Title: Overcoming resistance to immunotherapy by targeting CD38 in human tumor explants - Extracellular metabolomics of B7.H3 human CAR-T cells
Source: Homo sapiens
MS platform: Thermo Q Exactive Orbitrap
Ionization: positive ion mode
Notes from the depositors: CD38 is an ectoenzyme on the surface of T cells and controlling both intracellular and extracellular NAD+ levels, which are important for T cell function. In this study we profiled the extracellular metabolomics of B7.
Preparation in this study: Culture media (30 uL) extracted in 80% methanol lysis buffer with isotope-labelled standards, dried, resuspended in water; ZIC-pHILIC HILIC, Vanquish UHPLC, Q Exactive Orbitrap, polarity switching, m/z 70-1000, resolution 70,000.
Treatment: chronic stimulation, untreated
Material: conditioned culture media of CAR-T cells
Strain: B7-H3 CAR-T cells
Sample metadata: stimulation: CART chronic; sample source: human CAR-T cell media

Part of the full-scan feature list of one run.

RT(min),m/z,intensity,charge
5.90,127.073,2.4e5,-
5.92,132.142,1.8e6,-
5.92,176.066,1.7e6,-
5.92,118.120,9.2e5,-
5.92,526.222,4.3e5,-
5.92,416.261,3.9e5,-
5.92,244.082,2.3e5,-
5.94,118.082,2.7e6,-
5.94,132.110,1.5e6,-
5.94,80.050,8.3e5,-
5.94,223.165,5.2e5,-
5.96,132.113,1.3e6,-
5.96,132.086,9.7e5,-
5.96,115.076,7.2e5,-
5.96,82.065,6.4e5,-
5.96,118.096,5.7e5,-
5.96,156.042,4.3e5,-
5.96,463.158,2.4e5,-
5.98,132.061,2.0e6,-
6.00,132.094,1.5e6,-
6.00,118.052,1.4e6,-
6.00,118.079,1.1e6,-
6.00,288.192,5.2e5,-
6.02,132.144,1.7e6,-
6.02,309.127,1.2e6,-
6.02,87.094,1.0e6,-
6.02,258.108,3.8e5,-
6.02,135.110,3.5e5,-
6.04,119.084,2.4e6,-
6.04,231.098,1.9e6,1
6.04,326.192,3.3e5,-
6.04,236.124,3.0e5,-
6.05,217.082,6.1e5,-
6.05,176.140,5.0e5,-
6.05,174.132,3.1e5,-
6.07,132.119,1.0e6,-
6.09,118.093,1.1e6,-
6.09,257.147,8.6e5,-
6.09,118.071,7.0e5,-
6.09,203.055,5.5e5,-
